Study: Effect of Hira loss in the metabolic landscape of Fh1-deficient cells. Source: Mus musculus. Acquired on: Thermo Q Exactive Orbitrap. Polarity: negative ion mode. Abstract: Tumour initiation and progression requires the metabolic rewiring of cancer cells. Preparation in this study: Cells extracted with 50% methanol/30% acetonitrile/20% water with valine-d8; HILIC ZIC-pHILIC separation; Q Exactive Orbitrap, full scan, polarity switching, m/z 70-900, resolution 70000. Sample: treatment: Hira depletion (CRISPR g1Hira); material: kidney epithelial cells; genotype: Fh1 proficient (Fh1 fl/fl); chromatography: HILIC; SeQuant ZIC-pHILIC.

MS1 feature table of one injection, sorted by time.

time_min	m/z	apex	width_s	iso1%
18.82	94.993	8.0e5	9	-
18.82	133.014	2.7e5	147	-
18.85	91.040	4.5e5	181	-
18.89	254.883	1.2e5	84	-
18.91	139.007	1.1e6	19	4
18.93	129.033	1.9e5	44	-
18.97	111.009	2.5e5	52	-
18.97	90.971	2.1e5	233	-
18.99	165.020	4.7e5	158	-
18.99	73.029	3.3e5	7	-
18.99	78.959	2.2e5	5	-
18.99	235.954	2.1e5	95	-
18.99	252.885	1.1e5	87	-
19.01	154.948	2.6e5	54	-
19.05	87.009	3.3e5	44	-
19.23	94.993	8.8e5	27	-
19.25	139.007	1.1e6	18	-
19.31	93.035	9.9e5	22	-
19.33	111.009	2.9e5	51	-
19.33	78.959	2.0e5	26	-
19.33	98.967	1.4e5	274	-
19.41	139.007	1.2e6	12	-
19.41	306.077	3.3e5	104	13
19.50	73.029	3.6e5	12	-
19.50	156.949	9.7e4	174	-
19.52	124.041	5.1e5	164	-
19.60	105.019	9.1e4	248	-
19.62	93.035	9.2e5	13	-
19.66	85.029	3.0e5	74	-
19.70	87.009	3.3e5	73	-
19.78	164.072	1.0e5	256	-
19.82	138.020	6.2e5	7	-
19.82	129.033	1.7e5	21	-
19.82	78.959	1.6e5	11	-
19.82	125.900	8.9e4	20	-
19.84	94.993	9.7e5	44	-
19.86	139.007	7.5e5	11	-
19.90	124.041	5.3e5	18	-
19.98	308.058	1.1e5	208	-
20.06	130.087	4.1e5	85	-
20.08	93.035	9.2e5	13	-
20.08	91.040	4.9e5	13	-
20.08	129.033	1.8e5	18	-
20.10	133.053	1.5e5	214	-
20.12	120.972	3.7e5	200	-
20.13	124.041	5.2e5	13	-
20.19	116.035	9.7e4	271	-
20.23	328.926	1.0e5	113	-
20.25	93.035	8.8e5	8	-
20.25	124.041	5.0e5	5	-
20.35	176.936	1.2e5	167	-
20.37	139.007	6.5e5	24	-
20.41	118.009	9.8e4	237	-
20.45	139.007	1.0e6	5	-
20.45	129.033	1.9e5	59	-
20.47	138.020	6.6e5	13	-
20.47	250.948	1.2e5	145	-
20.49	94.993	1.1e6	31	-
20.55	124.041	5.3e5	61	-
20.57	172.970	2.1e5	181	-
20.59	406.903	1.6e5	54	-
20.63	93.035	9.3e5	21	-
20.69	195.906	1.6e5	48	-
20.71	194.906	1.1e6	40	-
20.71	94.993	9.2e5	11	-
20.71	78.919	3.5e5	18	-
20.73	116.929	7.6e5	50	-
20.75	117.929	1.1e5	40	-
20.77	87.009	3.2e5	265	-
20.79	91.040	4.8e5	43	-
20.92	208.935	8.8e4	70	-
20.96	154.948	4.2e5	28	-
20.98	93.035	1.1e6	28	-
21.00	252.885	3.1e5	68	-
21.00	254.883	2.9e5	83	-
21.00	142.917	1.9e5	117	-
21.00	125.900	9.9e4	14	-
21.00	235.122	9.9e4	41	-
21.00	272.884	9.6e4	47	-
21.02	140.920	1.8e5	107	-
21.04	80.917	4.7e5	42	-
21.04	78.919	4.3e5	49	-
21.04	111.000	1.1e5	20	-
21.08	361.261	1.1e5	12	-
21.10	96.970	9.4e5	7	-
21.12	154.948	5.1e5	8	-
21.20	105.936	3.8e5	52	-
21.22	80.917	4.2e5	25	-
21.24	313.932	2.0e5	62	-
21.26	235.954	4.3e5	86	-
21.30	87.045	8.2e5	105	-
21.34	129.092	8.5e5	274	-
21.34	73.029	3.6e5	111	-
21.35	93.035	1.1e6	16	-
21.47	171.848	1.3e5	83	-
21.49	93.035	1.1e6	7	-
21.49	154.948	5.8e5	35	-
21.53	138.020	7.7e5	67	-
21.57	167.852	2.9e5	106	-
21.61	125.900	1.7e5	38	-
21.63	93.035	1.0e6	8	-
21.63	224.763	1.6e5	78	-
21.65	220.767	9.2e4	76	-
21.67	146.966	2.3e5	93	-
21.75	93.035	1.1e6	13	-
21.75	222.765	1.9e5	99	-
21.77	154.948	5.2e5	5	-
21.81	228.932	1.3e5	168	-
21.87	154.948	5.1e5	34	-
21.89	129.092	9.2e5	37	-
21.89	100.986	4.1e5	68	-
21.89	125.900	1.6e5	21	-
21.93	93.035	1.1e6	13	-
21.96	138.020	7.5e5	18	-
22.14	138.020	7.4e5	11	-
22.14	76.970	1.8e5	11	-
22.22	76.970	1.7e5	15	-
22.24	219.187	9.0e4	20	-
22.26	80.917	2.6e5	12	-
22.34	93.035	1.1e6	17	-
22.36	138.020	7.8e5	20	-
22.52	139.007	9.2e5	5	-
22.52	76.970	1.9e5	78	-
22.52	125.900	1.7e5	48	-
22.61	93.035	1.0e6	5	-
22.75	138.020	7.9e5	33	-
22.79	93.035	1.0e6	13	-
22.85	129.092	8.5e5	47	-
22.91	93.035	1.1e6	6	-
22.91	125.900	1.7e5	9	-
22.97	93.035	1.0e6	6	-
23.07	139.007	9.5e5	21	-
23.11	154.948	4.7e5	102	-
23.11	125.900	1.6e5	11	-
23.24	404.189	9.4e4	57	-
23.38	139.007	9.5e5	14	-
23.38	87.045	9.5e5	131	-
23.38	125.900	1.6e5	27	-
23.40	93.035	1.2e6	26	-
23.50	219.165	8.7e4	116	-
23.54	139.007	1.0e6	15	-
23.68	85.029	3.1e5	226	-
23.70	138.020	8.4e5	33	-
23.78	80.965	2.9e5	345	-
23.83	93.035	1.1e6	14	-
23.91	93.035	1.0e6	5	-
23.93	125.900	1.5e5	22	-
23.97	93.035	1.1e6	6	-
23.97	138.020	8.2e5	18	-
23.99	139.007	1.0e6	8	-
23.99	87.045	9.4e5	47	-
24.09	139.007	1.0e6	5	-
24.11	93.035	1.0e6	7	-
24.25	93.035	1.1e6	12	-
24.44	139.007	1.1e6	21	-
24.44	219.186	8.8e4	31	-
24.50	138.020	8.1e5	25	-
24.52	103.999	6.3e5	105	-
24.56	125.900	1.4e5	35	-
24.70	219.187	8.8e4	21	-
24.74	125.900	1.4e5	15	-
24.76	139.007	1.1e6	14	-
24.86	93.035	1.1e6	13	-
24.88	103.999	6.1e5	9	-
